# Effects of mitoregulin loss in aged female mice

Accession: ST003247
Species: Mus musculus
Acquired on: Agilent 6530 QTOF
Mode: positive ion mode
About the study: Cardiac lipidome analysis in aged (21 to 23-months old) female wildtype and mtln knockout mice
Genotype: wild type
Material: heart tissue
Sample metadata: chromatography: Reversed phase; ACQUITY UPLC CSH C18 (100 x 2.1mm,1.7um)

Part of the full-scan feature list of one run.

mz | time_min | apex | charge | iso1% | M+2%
607.368 | 1.64 | 4.8e3 | 2 | 73 | -
536.330 | 1.65 | 4.2e3 | 3 | 83 | -
803.997 | 1.65 | 3.9e3 | 2 | 94 | -
384.311 | 1.65 | 3.0e3 | - | - | -
727.436 | 1.65 | 2.0e3 | 1 | 52 | -
376.266 | 1.65 | 1.7e3 | - | - | -
455.787 | 1.66 | 8.6e3 | - | - | -
588.045 | 1.66 | 5.2e3 | 3 | 100 | -
441.537 | 1.66 | 2.3e3 | - | - | -
882.064 | 1.66 | 2.1e3 | - | - | -
474.281 | 1.68 | 7.4e3 | - | - | -
589.376 | 1.68 | 4.6e3 | 2 | 61 | -
251.128 | 1.68 | 2.7e3 | - | - | -
470.301 | 1.68 | 2.2e3 | - | - | -
385.202 | 1.69 | 2.1e3 | - | - | -
407.183 | 1.69 | 1.6e3 | - | - | -
446.307 | 1.70 | 1.1e4 | - | - | -
294.207 | 1.70 | 9.9e3 | 1 | 30 | -
524.478 | 1.70 | 4.0e3 | 1 | 40 | -
378.297 | 1.70 | 2.0e3 | - | - | -
528.317 | 1.70 | 1.6e3 | - | - | -
1279.777 | 1.71 | 1.9e4 | 1 | 73 | 31
414.228 | 1.71 | 1.2e4 | - | - | -
498.320 | 1.71 | 6.1e3 | - | - | -
538.494 | 1.71 | 3.7e3 | 1 | 40 | -
503.114 | 1.71 | 3.5e3 | 1 | 32 | -
364.284 | 1.71 | 2.8e3 | - | - | -
536.408 | 1.71 | 2.7e3 | - | - | -
447.326 | 1.71 | 2.0e3 | - | - | -
457.276 | 1.72 | 1.1e4 | - | - | -
522.399 | 1.72 | 4.4e3 | 1 | 29 | -
394.520 | 1.72 | 2.4e3 | - | - | -
412.319 | 1.72 | 2.4e3 | - | - | -
537.003 | 1.72 | 1.8e3 | - | - | -
459.356 | 1.73 | 1.3e4 | - | - | -
520.283 | 1.73 | 1.2e4 | 1 | 34 | 38
455.303 | 1.73 | 5.2e3 | - | - | -
200.200 | 1.73 | 4.4e3 | - | - | -
458.274 | 1.73 | 3.2e3 | - | - | -
591.851 | 1.73 | 2.6e3 | 2 | 74 | -
534.297 | 1.75 | 5.2e3 | - | - | -
478.236 | 1.75 | 3.8e3 | 1 | 44 | 45
506.273 | 1.75 | 2.2e3 | - | - | -
881.563 | 1.75 | 2.0e3 | - | - | -
486.338 | 1.75 | 1.8e3 | - | - | -
796.990 | 1.77 | 1.2e4 | 2 | 91 | -
531.663 | 1.77 | 9.4e3 | 3 | 93 | -
525.690 | 1.77 | 4.4e3 | 3 | 64 | -
532.667 | 1.77 | 1.9e3 | - | - | -
472.785 | 1.77 | 1.7e3 | - | - | -
305.168 | 1.78 | 1.1e4 | 1 | 21 | 9
454.970 | 1.78 | 5.3e3 | - | - | -
682.952 | 1.78 | 3.1e3 | - | - | -
416.337 | 1.79 | 2.5e4 | 1 | 25 | 4
620.380 | 1.79 | 2.2e3 | - | - | -
660.487 | 1.81 | 5.2e3 | 1 | 38 | -
592.717 | 1.81 | 2.8e3 | - | - | -
616.463 | 1.82 | 6.0e3 | - | - | -
704.509 | 1.82 | 3.6e3 | - | - | -
761.403 | 1.82 | 3.3e3 | 1 | 39 | 43
748.539 | 1.82 | 2.8e3 | 1 | 38 | -
478.242 | 1.82 | 2.3e3 | - | - | -
455.638 | 1.82 | 2.2e3 | - | - | -
540.363 | 1.83 | 2.3e4 | - | - | -
572.437 | 1.83 | 7.1e3 | 1 | 33 | -
681.950 | 1.83 | 6.6e3 | 2 | 84 | -
525.356 | 1.83 | 4.9e3 | - | - | -
573.427 | 1.83 | 2.3e3 | - | - | -
381.206 | 1.83 | 1.7e3 | - | - | -
484.381 | 1.84 | 1.0e4 | - | - | -
528.410 | 1.84 | 8.1e3 | 1 | 32 | -
296.258 | 1.84 | 3.4e3 | - | - | -
440.355 | 1.85 | 1.1e4 | 1 | 28 | -
626.725 | 1.85 | 3.2e3 | - | - | -
291.251 | 1.85 | 2.8e3 | - | - | -
363.248 | 1.85 | 2.5e3 | - | - | -
352.307 | 1.86 | 6.8e3 | - | - | -
581.380 | 1.86 | 6.5e3 | - | - | -
405.527 | 1.86 | 5.4e3 | 2 | 28 | -
335.277 | 1.86 | 3.2e3 | - | - | -
384.343 | 1.86 | 2.8e3 | 1 | 40 | -
313.144 | 1.86 | 2.5e3 | - | - | -
291.194 | 1.86 | 2.3e3 | 2 | 42 | -
938.580 | 1.86 | 1.9e3 | 1 | 82 | -
308.279 | 1.88 | 2.8e3 | - | - | -
788.028 | 1.88 | 1.6e3 | - | - | -
465.777 | 1.89 | 6.9e3 | 1 | 48 | -
626.391 | 1.89 | 6.2e3 | - | - | -
345.240 | 1.89 | 5.4e3 | 3 | 62 | -
466.286 | 1.89 | 4.3e3 | 1 | 44 | -
930.545 | 1.89 | 4.2e3 | 1 | 55 | 54
470.042 | 1.89 | 2.4e3 | - | - | -
469.795 | 1.89 | 2.1e3 | - | - | -
683.441 | 1.89 | 1.6e3 | - | - | -
309.183 | 1.90 | 1.6e4 | 2 | 36 | -
357.234 | 1.90 | 1.5e4 | 3 | 61 | -
540.699 | 1.90 | 8.8e3 | - | - | -
517.859 | 1.90 | 6.8e3 | 1 | 18 | -
310.183 | 1.90 | 6.2e3 | 2 | 31 | -
939.080 | 1.90 | 2.2e3 | 2 | 72 | -
1069.681 | 1.91 | 1.4e4 | 1 | 71 | 55
597.877 | 1.91 | 4.5e3 | - | - | -
513.830 | 1.91 | 4.3e3 | 1 | 43 | -
810.544 | 1.91 | 3.1e3 | - | - | -
626.055 | 1.92 | 5.1e3 | 1 | 29 | -
342.558 | 1.92 | 2.0e3 | 3 | 70 | -
548.307 | 1.94 | 8.2e3 | 2 | 68 | -
513.338 | 1.94 | 7.0e3 | - | - | -
516.649 | 1.94 | 3.7e3 | 3 | 113 | -
495.341 | 1.94 | 3.1e3 | 2 | 56 | -
469.309 | 1.94 | 1.9e3 | - | - | -
1095.598 | 1.94 | 1.6e3 | 1 | 64 | -
540.031 | 1.95 | 1.5e4 | 1 | 25 | -
774.468 | 1.95 | 4.4e3 | 2 | 93 | -
353.311 | 1.95 | 1.6e3 | - | - | -
557.360 | 1.96 | 2.4e3 | - | - | -
441.290 | 1.96 | 1.9e3 | - | - | -
314.303 | 1.96 | 1.6e3 | - | - | -
809.541 | 1.97 | 5.7e3 | 2 | 101 | -
596.336 | 1.97 | 5.1e3 | - | - | -
563.366 | 1.97 | 4.8e3 | - | - | -
347.226 | 1.97 | 1.7e3 | - | - | -
519.829 | 1.98 | 2.2e4 | 1 | 24 | -
1038.646 | 1.98 | 7.4e3 | 1 | 60 | 21
405.779 | 1.98 | 3.3e3 | - | - | -
726.459 | 1.98 | 1.9e3 | - | - | -
482.324 | 1.98 | 1.8e3 | - | - | -
557.861 | 1.99 | 1.7e3 | 2 | 90 | -
279.159 | 2.01 | 1.9e4 | 1 | 18 | -
205.084 | 2.01 | 8.6e3 | 1 | 15 | -
225.132 | 2.01 | 3.7e3 | - | - | -
542.329 | 2.01 | 3.1e3 | 1 | 32 | -
366.273 | 2.01 | 1.7e3 | - | - | -
301.142 | 2.02 | 1.1e4 | 1 | 19 | -
149.023 | 2.02 | 1.0e4 | 1 | 10 | -
472.342 | 2.02 | 7.4e3 | 1 | 37 | -
597.376 | 2.02 | 7.3e3 | - | - | -
844.544 | 2.02 | 1.9e3 | 2 | 95 | -
434.034 | 2.03 | 7.8e3 | 2 | 27 | -
405.275 | 2.03 | 7.1e3 | - | - | -
434.276 | 2.03 | 5.7e3 | - | - | -
554.290 | 2.03 | 3.4e3 | 1 | 35 | -
488.306 | 2.03 | 2.5e3 | - | - | -
555.377 | 2.03 | 1.9e3 | - | - | -
317.124 | 2.03 | 1.7e3 | - | - | -
423.028 | 2.03 | 1.6e3 | - | - | -
394.323 | 2.03 | 1.6e3 | - | - | -
866.557 | 2.04 | 1.3e4 | 2 | 101 | -
676.424 | 2.04 | 1.9e3 | 2 | 81 | -
123.056 | 2.04 | 1.6e3 | - | - | -
563.700 | 2.05 | 4.5e3 | 3 | 69 | -
224.128 | 2.07 | 2.4e4 | - | - | -
433.784 | 2.07 | 8.5e3 | - | - | -
593.051 | 2.07 | 2.9e3 | 3 | 65 | -
369.201 | 2.07 | 2.4e3 | - | - | -
308.289 | 2.07 | 2.1e3 | - | - | -
441.284 | 2.07 | 1.9e3 | - | - | -
397.307 | 2.07 | 1.8e3 | - | - | -
578.041 | 2.08 | 2.6e4 | 1 | 25 | -
300.288 | 2.08 | 4.6e3 | 1 | 24 | -
422.778 | 2.08 | 1.9e3 | - | - | -
456.303 | 2.09 | 3.1e3 | - | - | -
484.377 | 2.09 | 2.6e3 | - | - | -
386.327 | 2.10 | 9.6e3 | 1 | 26 | -
569.674 | 2.10 | 6.4e3 | 3 | 91 | -
854.005 | 2.10 | 5.4e3 | 2 | 97 | -
745.991 | 2.14 | 5.9e3 | 2 | 95 | -
546.354 | 2.14 | 4.1e3 | - | - | -
762.556 | 2.14 | 3.9e3 | 1 | 46 | 21
806.581 | 2.14 | 2.4e3 | 1 | 55 | -
555.041 | 2.14 | 2.4e3 | - | - | -
319.185 | 2.14 | 1.8e3 | - | - | -
674.505 | 2.15 | 7.8e3 | 1 | 38 | 11
497.664 | 2.15 | 5.5e3 | 3 | 92 | -
868.061 | 2.15 | 3.3e3 | - | - | -
456.794 | 2.15 | 1.8e3 | - | - | -
398.771 | 2.15 | 1.8e3 | - | - | -
718.530 | 2.16 | 5.9e3 | 1 | 42 | -
392.314 | 2.16 | 3.3e3 | - | - | -
630.478 | 2.17 | 1.1e4 | 1 | 32 | 9
639.386 | 2.17 | 6.6e3 | 2 | 78 | -
543.429 | 2.17 | 4.5e3 | - | - | -
370.326 | 2.17 | 3.5e3 | - | - | -
609.520 | 2.17 | 2.3e3 | 1 | 40 | -
586.452 | 2.18 | 1.2e4 | 1 | 34 | -
468.369 | 2.18 | 1.8e3 | - | - | -
441.291 | 2.18 | 1.7e3 | - | - | -
498.398 | 2.20 | 1.7e4 | 1 | 28 | -
531.321 | 2.20 | 3.3e3 | - | - | -
454.374 | 2.21 | 1.8e4 | 1 | 28 | -
542.426 | 2.21 | 1.4e4 | - | - | -
372.321 | 2.21 | 3.8e3 | - | - | -
554.707 | 2.21 | 2.5e3 | - | - | -
322.294 | 2.22 | 5.1e3 | - | - | -
340.320 | 2.22 | 3.3e3 | - | - | -
335.131 | 2.22 | 1.6e3 | - | - | -
410.347 | 2.23 | 1.8e4 | 1 | 26 | -
366.321 | 2.23 | 1.2e4 | 1 | 22 | 9
305.268 | 2.23 | 5.9e3 | 1 | 20 | -
456.297 | 2.23 | 2.7e3 | - | - | -
393.319 | 2.23 | 2.2e3 | - | - | -
555.376 | 2.23 | 1.6e3 | - | - | -
349.294 | 2.24 | 6.1e3 | 1 | 30 | -
474.357 | 2.24 | 2.3e3 | - | - | -
398.587 | 2.24 | 1.8e3 | - | - | -
522.793 | 2.26 | 4.0e3 | 2 | 47 | -
348.287 | 2.26 | 2.6e3 | - | - | -
308.293 | 2.27 | 2.5e3 | - | - | -
417.220 | 2.28 | 1.7e3 | - | - | -
564.297 | 2.29 | 4.3e3 | 1 | 40 | -
240.151 | 2.30 | 1.9e3 | - | - | -
186.058 | 2.31 | 1.3e4 | - | - | -
412.342 | 2.31 | 1.3e4 | 1 | 28 | 7
499.640 | 2.31 | 2.1e3 | 3 | 81 | -
394.265 | 2.31 | 1.7e3 | - | - | -
471.380 | 2.33 | 3.6e3 | 1 | 38 | -
346.270 | 2.33 | 2.8e3 | - | - | -
748.955 | 2.34 | 2.2e3 | 2 | 99 | -
493.359 | 2.35 | 1.8e3 | - | - | -
114.090 | 2.35 | 1.8e3 | - | - | -
487.386 | 2.36 | 1.7e3 | - | - | -
625.314 | 2.37 | 6.1e3 | - | - | -
632.415 | 2.37 | 4.1e3 | 1 | 45 | -
465.404 | 2.37 | 2.6e3 | - | - | -
688.499 | 2.37 | 2.0e3 | - | - | -
394.272 | 2.37 | 1.6e3 | - | - | -
631.395 | 2.39 | 2.3e3 | - | - | -
534.298 | 2.40 | 6.4e3 | - | - | -
324.289 | 2.40 | 5.8e3 | 1 | 27 | -
502.331 | 2.40 | 4.9e3 | - | - | -
104.107 | 2.40 | 3.2e3 | - | - | -
586.311 | 2.40 | 1.9e3 | - | - | -
991.672 | 2.40 | 1.8e3 | 1 | 63 | -
366.331 | 2.41 | 9.5e3 | 1 | 25 | -
535.334 | 2.41 | 2.9e3 | - | - | -
485.359 | 2.41 | 1.7e3 | - | - | -
544.338 | 2.42 | 3.8e3 | 1 | 33 | -
391.748 | 2.42 | 3.5e3 | - | - | -
524.360 | 2.42 | 2.3e3 | - | - | -
631.062 | 2.42 | 1.7e3 | 3 | 163 | -
450.358 | 2.43 | 1.2e4 | 1 | 31 | -
391.497 | 2.43 | 4.4e3 | 2 | 61 | -
327.336 | 2.43 | 2.5e3 | - | - | -
522.662 | 2.45 | 7.7e3 | - | - | -
1562.951 | 2.46 | 3.3e3 | 1 | 97 | 49
454.294 | 2.46 | 2.8e3 | - | - | -
602.369 | 2.46 | 2.6e3 | 1 | 48 | -
522.997 | 2.46 | 2.2e3 | - | - | -
733.547 | 2.47 | 1.7e3 | - | - | -
776.572 | 2.48 | 2.6e3 | 1 | 42 | -
732.546 | 2.50 | 3.2e3 | - | - | -
228.232 | 2.52 | 1.9e4 | 1 | 17 | -
422.325 | 2.52 | 2.7e3 | - | - | -
1133.720 | 2.53 | 8.7e3 | 1 | 68 | 27
644.494 | 2.53 | 5.3e3 | 1 | 40 | -
688.518 | 2.53 | 4.5e3 | - | - | -
334.310 | 2.53 | 2.6e3 | 1 | 33 | -
592.331 | 2.53 | 1.9e3 | - | - | -
634.376 | 2.54 | 3.8e3 | 1 | 47 | -
946.601 | 2.54 | 3.7e3 | 1 | 55 | 22
547.272 | 2.54 | 3.0e3 | 1 | 35 | -
435.278 | 2.54 | 2.4e3 | - | - | -
601.472 | 2.54 | 2.3e3 | 1 | 35 | -
556.442 | 2.55 | 8.0e3 | - | - | -
547.269 | 2.55 | 2.5e3 | 1 | 42 | -
648.390 | 2.55 | 2.0e3 | 1 | 42 | -
374.304 | 2.55 | 2.0e3 | - | - | -
470.044 | 2.55 | 1.7e3 | - | - | -
626.389 | 2.56 | 4.4e3 | - | - | -
376.226 | 2.56 | 4.3e3 | 1 | 26 | 46
336.311 | 2.56 | 3.7e3 | - | - | -
535.349 | 2.56 | 1.8e3 | - | - | -
600.468 | 2.58 | 7.0e3 | - | - | -
689.897 | 2.58 | 5.5e3 | 1 | 48 | -
368.316 | 2.58 | 3.8e3 | 1 | 29 | -
588.392 | 2.58 | 2.2e3 | - | - | -
938.578 | 2.58 | 2.1e3 | 2 | 99 | -
864.565 | 2.58 | 1.9e3 | 1 | 51 | -
824.535 | 2.58 | 1.6e3 | - | - | -
512.416 | 2.59 | 9.8e3 | 1 | 33 | 9
504.327 | 2.59 | 5.8e3 | - | - | -
551.380 | 2.59 | 4.4e3 | 1 | 33 | -
432.784 | 2.59 | 3.9e3 | - | - | -
468.390 | 2.60 | 1.2e4 | 1 | 29 | -
528.393 | 2.60 | 5.5e3 | - | - | -
390.297 | 2.60 | 3.1e3 | 1 | 39 | -
626.725 | 2.60 | 2.8e3 | - | - | -
557.445 | 2.60 | 2.8e3 | - | - | -
505.324 | 2.60 | 2.1e3 | - | - | -
574.396 | 2.60 | 1.8e3 | - | - | -
380.337 | 2.61 | 7.9e3 | - | - | -
444.369 | 2.61 | 6.4e3 | 1 | 31 | -
690.399 | 2.61 | 4.9e3 | 2 | 53 | -
580.361 | 2.61 | 2.9e3 | 1 | 40 | -
346.198 | 2.61 | 2.9e3 | - | - | -
399.263 | 2.61 | 1.7e3 | - | - | -
451.772 | 2.62 | 1.6e4 | 1 | 13 | -
363.308 | 2.62 | 3.3e3 | 1 | 28 | -
300.849 | 2.63 | 1.8e3 | - | - | -
607.369 | 2.65 | 4.9e3 | 2 | 79 | -
381.339 | 2.65 | 2.1e3 | - | - | -
319.284 | 2.66 | 3.6e3 | - | - | -
487.355 | 2.66 | 2.2e3 | - | - | -
480.344 | 2.69 | 3.1e3 | - | - | -
350.305 | 2.69 | 2.8e3 | 1 | 35 | -
439.634 | 2.69 | 2.6e3 | - | - | -
352.247 | 2.69 | 1.6e3 | - | - | -
372.292 | 2.71 | 2.4e3 | - | - | -
611.042 | 2.71 | 2.3e3 | 3 | 135 | -
196.127 | 2.71 | 2.0e3 | - | - | -
658.947 | 2.72 | 2.3e3 | - | - | -
602.353 | 2.73 | 3.2e3 | 1 | 45 | -
423.222 | 2.73 | 2.2e3 | - | - | -
579.276 | 2.73 | 2.0e3 | 1 | 52 | -
676.935 | 2.74 | 2.3e4 | 2 | 83 | -
644.398 | 2.74 | 8.1e3 | 1 | 44 | 21
557.294 | 2.74 | 6.7e3 | 1 | 41 | -
982.642 | 2.74 | 6.5e3 | 1 | 63 | 30
448.339 | 2.74 | 3.5e3 | 1 | 34 | -
405.527 | 2.74 | 3.0e3 | - | - | -
656.407 | 2.74 | 2.5e3 | - | - | -
654.921 | 2.74 | 2.5e3 | 2 | 103 | -
437.280 | 2.74 | 2.2e3 | - | - | -
436.951 | 2.74 | 2.0e3 | 1 | 45 | -
840.560 | 2.74 | 1.8e3 | 1 | 53 | -
450.266 | 2.74 | 1.6e3 | - | - | -
658.414 | 2.75 | 3.3e3 | - | - | -
1352.858 | 2.75 | 2.4e3 | 1 | 77 | 71
451.626 | 2.76 | 1.2e4 | 3 | 81 | -
439.968 | 2.76 | 2.1e3 | - | - | -
338.972 | 2.76 | 1.9e3 | - | - | -
412.378 | 2.78 | 1.5e4 | 1 | 31 | -
550.319 | 2.78 | 6.2e3 | 1 | 39 | 10
823.539 | 2.78 | 1.7e3 | - | - | -
620.399 | 2.79 | 2.5e3 | - | - | -
790.587 | 2.79 | 2.4e3 | - | - | -
661.417 | 2.81 | 1.5e4 | 2 | 79 | -
441.283 | 2.81 | 4.4e3 | 3 | 65 | -
1321.820 | 2.81 | 1.7e3 | 1 | 86 | 34
549.697 | 2.82 | 2.5e3 | - | - | -
746.561 | 2.85 | 3.9e3 | 1 | 45 | -
470.380 | 2.85 | 3.3e3 | 1 | 35 | -
455.293 | 2.85 | 2.2e3 | - | - | -
492.333 | 2.85 | 1.6e3 | - | - | -
702.536 | 2.86 | 5.7e3 | 1 | 41 | 12
454.279 | 2.86 | 5.5e3 | - | - | -
124.087 | 2.86 | 2.8e3 | - | - | -
492.980 | 2.86 | 2.1e3 | 3 | 96 | -
519.400 | 2.86 | 2.1e3 | - | - | -
658.509 | 2.87 | 7.4e3 | 1 | 42 | -
342.336 | 2.87 | 4.5e3 | 1 | 24 | -
244.190 | 2.87 | 2.3e3 | - | - | -
278.248 | 2.87 | 2.1e3 | - | - | -
614.484 | 2.88 | 1.0e4 | 1 | 33 | 10
541.035 | 2.90 | 1.8e3 | - | - | -
392.295 | 2.91 | 1.7e3 | - | - | -
824.040 | 2.91 | 1.6e3 | - | - | -
570.457 | 2.92 | 1.3e4 | 1 | 33 | 9
483.408 | 2.92 | 5.6e3 | - | - | -
212.151 | 2.92 | 1.6e3 | - | - | -
510.356 | 2.93 | 9.5e3 | 1 | 30 | -
664.405 | 2.93 | 3.5e3 | 3 | 60 | -
351.327 | 2.93 | 2.2e3 | - | - | -
739.970 | 2.93 | 1.8e3 | - | - | -
532.322 | 2.93 | 1.7e3 | - | - | -
173.078 | 2.94 | 2.0e3 | - | - | -
484.404 | 2.94 | 1.6e3 | - | - | -
526.432 | 2.95 | 1.8e4 | 1 | 31 | -
482.404 | 2.97 | 1.9e4 | - | - | -
618.380 | 2.97 | 4.9e3 | 1 | 44 | -
664.066 | 2.97 | 3.4e3 | - | - | -
306.299 | 2.97 | 1.8e3 | - | - | -
438.379 | 2.98 | 2.1e4 | 1 | 27 | -
548.301 | 2.98 | 1.1e4 | - | - | -
549.327 | 2.98 | 4.1e3 | - | - | -
531.306 | 2.98 | 3.3e3 | - | - | -
632.395 | 2.98 | 2.7e3 | 1 | 45 | -
394.352 | 2.99 | 1.6e4 | 1 | 25 | 6
350.326 | 2.99 | 8.8e3 | - | - | -
738.965 | 2.99 | 3.1e3 | 2 | 91 | -
439.200 | 2.99 | 2.3e3 | 1 | 32 | -
261.129 | 2.99 | 1.6e3 | - | - | -
452.373 | 3.00 | 2.0e4 | 1 | 30 | 7
333.300 | 3.00 | 4.9e3 | - | - | -
326.305 | 3.00 | 2.8e3 | - | - | -
348.288 | 3.01 | 2.2e3 | - | - | -
392.302 | 3.03 | 3.5e3 | - | - | -
289.279 | 3.03 | 2.7e3 | - | - | -
376.319 | 3.04 | 2.5e4 | 1 | 40 | 8
441.441 | 3.04 | 4.6e3 | 1 | 36 | -
414.358 | 3.05 | 1.6e4 | 1 | 28 | 6
455.456 | 3.05 | 2.7e3 | - | - | -
592.722 | 3.06 | 1.9e3 | - | - | -
368.352 | 3.07 | 1.3e4 | 1 | 28 | -
664.394 | 3.07 | 4.8e3 | - | - | -
451.302 | 3.07 | 4.7e3 | - | - | -
358.367 | 3.07 | 3.1e3 | - | - | -
505.324 | 3.07 | 1.9e3 | - | - | -
434.347 | 3.08 | 2.2e4 | 1 | 27 | 6
357.301 | 3.08 | 1.1e4 | 1 | 26 | -
